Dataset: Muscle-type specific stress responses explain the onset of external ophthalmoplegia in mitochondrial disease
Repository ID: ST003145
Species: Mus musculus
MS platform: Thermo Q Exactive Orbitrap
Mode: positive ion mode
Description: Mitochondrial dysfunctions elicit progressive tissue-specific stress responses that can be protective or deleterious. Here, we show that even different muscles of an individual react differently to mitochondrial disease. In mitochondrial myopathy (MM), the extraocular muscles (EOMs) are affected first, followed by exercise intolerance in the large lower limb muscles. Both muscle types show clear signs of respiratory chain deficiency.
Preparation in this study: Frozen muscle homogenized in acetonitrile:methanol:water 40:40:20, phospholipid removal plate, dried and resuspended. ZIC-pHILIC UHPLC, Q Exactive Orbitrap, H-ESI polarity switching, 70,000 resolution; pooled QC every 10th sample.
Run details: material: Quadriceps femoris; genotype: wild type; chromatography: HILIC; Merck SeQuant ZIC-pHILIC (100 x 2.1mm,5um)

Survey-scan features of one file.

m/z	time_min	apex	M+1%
241.129	12.11	2.2e6	12
132.072	12.11	2.1e6	-
162.112	12.11	2.1e6	-
227.114	12.11	1.2e6	9
147.076	12.11	1.1e6	7
130.050	12.11	9.3e5	-
204.123	12.11	5.3e5	-
261.037	12.11	3.5e5	7
428.037	12.11	2.6e5	19
91.058	12.11	1.9e5	-
84.044	12.11	1.8e5	-
121.069	12.11	1.7e5	-
269.117	12.11	1.4e5	-
148.060	12.13	1.1e6	7
263.087	12.13	2.7e5	17
262.140	12.13	2.2e5	-
287.087	12.13	1.5e5	-
343.054	12.13	1.4e5	-
327.080	12.13	1.3e5	-
243.650	12.15	1.2e5	-
307.083	12.17	4.0e5	30
613.159	12.19	7.3e5	26
249.072	12.25	1.9e5	-
104.071	12.27	2.0e6	-
89.071	12.27	1.8e5	-
76.076	12.27	1.2e5	-
176.155	12.27	1.0e5	-
193.134	12.29	1.8e5	-
291.082	12.29	1.7e5	-
336.140	12.29	1.4e5	14
205.155	12.31	2.0e5	-
59.061	12.35	1.7e6	-
132.138	12.37	1.2e6	-
277.103	12.37	6.8e5	11
238.038	12.37	1.4e5	-
212.085	12.37	1.4e5	-
122.096	12.37	1.2e5	-
60.081	12.37	9.2e4	-
259.092	12.39	2.4e5	-
58.065	12.39	1.7e5	-
366.107	12.41	9.9e4	-
299.171	12.43	2.6e5	16
82.053	12.45	6.9e5	-
177.162	12.45	1.2e5	-
178.169	12.45	1.0e5	-
263.087	12.51	3.5e5	10
245.077	12.51	1.3e5	-
157.074	12.51	1.1e5	-
308.020	12.51	1.0e5	-
249.072	12.57	7.0e5	9
375.224	12.57	1.3e5	-
188.116	12.59	9.0e5	15
255.145	12.59	7.8e5	10
221.149	12.59	1.2e5	-
338.030	12.65	2.4e5	-
144.982	12.67	2.2e5	-
109.076	12.69	2.5e5	-
83.060	12.71	2.0e6	-
212.105	12.73	1.3e5	-
90.091	12.77	5.0e5	-
175.144	12.77	2.0e5	-
248.022	12.81	1.1e5	-
133.028	12.81	1.1e5	-
116.011	12.83	1.6e5	-
606.084	12.87	1.5e5	19
232.166	12.89	1.2e5	-
83.060	12.91	2.4e6	-
104.071	12.91	2.0e6	-
123.055	12.91	1.1e6	-
90.055	12.91	8.1e5	-
82.053	12.91	6.7e5	-
90.091	12.91	5.2e5	4
88.076	12.91	3.8e5	-
81.045	12.91	3.8e5	-
151.080	12.91	1.6e5	-
110.071	12.91	1.5e5	-
248.161	12.91	1.1e5	-
59.061	12.95	1.4e6	-
301.152	12.96	1.5e6	11
104.071	13.00	1.6e6	-
148.097	13.00	1.1e6	-
464.082	13.00	3.1e5	17
58.065	13.00	9.8e4	-
87.092	13.08	4.1e5	5
148.097	13.10	1.4e6	7
210.061	13.12	1.2e5	-
83.060	13.14	1.7e6	-
87.092	13.16	4.2e5	-
306.075	13.18	1.4e5	-
420.125	13.20	2.6e5	18
465.183	13.20	1.3e5	25
83.060	13.30	2.2e6	-
104.071	13.30	1.7e6	-
139.123	13.30	3.4e5	-
414.884	13.34	2.4e5	-
104.107	13.40	2.5e6	-
62.060	13.40	5.6e5	-
136.022	13.40	3.0e5	-
132.077	13.46	1.8e6	-
62.060	13.48	2.1e6	-
83.060	13.48	2.0e6	-
58.065	13.48	2.9e5	-
58.065	13.54	6.9e5	-
83.060	13.58	2.5e6	-
59.061	13.58	1.7e6	-
60.081	13.60	1.6e6	-
203.007	13.60	8.1e5	13
222.113	13.60	7.1e5	15
214.647	13.60	5.4e5	-
218.984	13.60	3.1e5	-
214.099	13.60	2.1e5	-
196.170	13.60	2.1e5	-
357.934	13.60	2.0e5	-
212.212	13.60	1.9e5	-
212.104	13.60	1.8e5	-
212.106	13.60	1.6e5	-
196.080	13.60	1.3e5	-
158.165	13.60	1.2e5	-
186.185	13.60	1.1e5	-
275.935	13.60	1.1e5	-
371.315	13.60	1.1e5	-
199.990	13.60	1.0e5	-
104.078	13.62	4.1e5	-
59.073	13.64	3.1e5	-
228.232	13.64	1.6e5	-
184.181	13.64	1.6e5	-
146.980	13.64	1.4e5	-
212.087	13.64	1.3e5	-
168.069	13.64	1.2e5	-
141.139	13.64	1.0e5	-
193.134	13.66	2.0e5	-
131.082	13.66	1.7e5	-
104.103	13.68	2.3e6	7
157.097	13.68	1.1e6	-
104.101	13.68	7.6e5	-
176.962	13.68	4.2e5	-
185.129	13.68	2.9e5	-
86.096	13.68	2.1e5	-
140.118	13.68	2.0e5	-
198.185	13.68	2.0e5	-
124.041	13.68	1.7e5	-
139.988	13.68	1.4e5	-
173.081	13.68	1.3e5	-
190.157	13.68	1.3e5	-
199.181	13.68	1.2e5	-
273.148	13.68	1.0e5	-
220.154	13.68	9.9e4	-
137.046	13.70	7.6e5	-
82.053	13.70	6.1e5	-
59.073	13.70	5.0e5	-
136.022	13.70	4.1e5	-
233.150	13.70	2.9e5	-
86.060	13.70	2.9e5	-
209.154	13.70	2.1e5	-
212.085	13.70	1.7e5	-
111.092	13.70	1.7e5	-
205.004	13.70	9.7e4	-
58.065	13.72	2.1e6	-
60.081	13.72	2.1e6	5
105.104	13.72	1.1e6	6
88.076	13.72	7.0e5	-
72.081	13.72	4.4e5	-
102.092	13.72	2.7e5	-
300.984	13.72	2.4e5	-
130.086	13.72	2.2e5	-
102.128	13.72	1.2e5	-
148.133	13.72	9.9e4	-
84.081	13.72	9.4e4	-
104.111	13.76	1.9e6	-
104.118	13.76	3.0e5	-
104.110	13.78	2.1e6	-
347.229	13.78	1.3e6	20
104.079	13.78	7.4e5	-
104.136	13.78	7.2e5	-
104.113	13.78	7.1e5	-
148.114	13.78	9.9e4	-
139.123	13.80	4.7e5	-
104.114	13.80	4.1e5	-
104.096	13.80	2.8e5	-
144.138	13.80	9.1e4	-
104.071	13.82	1.6e6	6
103.995	13.82	2.3e5	-
62.060	13.84	2.0e6	-
104.136	13.86	4.2e5	-
191.139	13.86	3.7e5	-
369.250	13.86	2.7e5	18
228.171	13.88	1.1e6	13
340.223	13.88	6.3e5	19
229.155	13.88	4.1e5	-
183.149	13.88	3.9e5	16
104.137	13.88	3.5e5	-
105.113	13.88	3.2e5	-
123.055	13.90	1.2e6	-
61.040	13.90	9.1e5	-
254.187	13.90	1.1e5	-
74.060	13.91	4.0e5	-
72.081	13.91	4.0e5	-
70.065	13.91	2.8e5	-
401.240	13.91	1.8e5	25
218.150	13.93	6.5e5	14
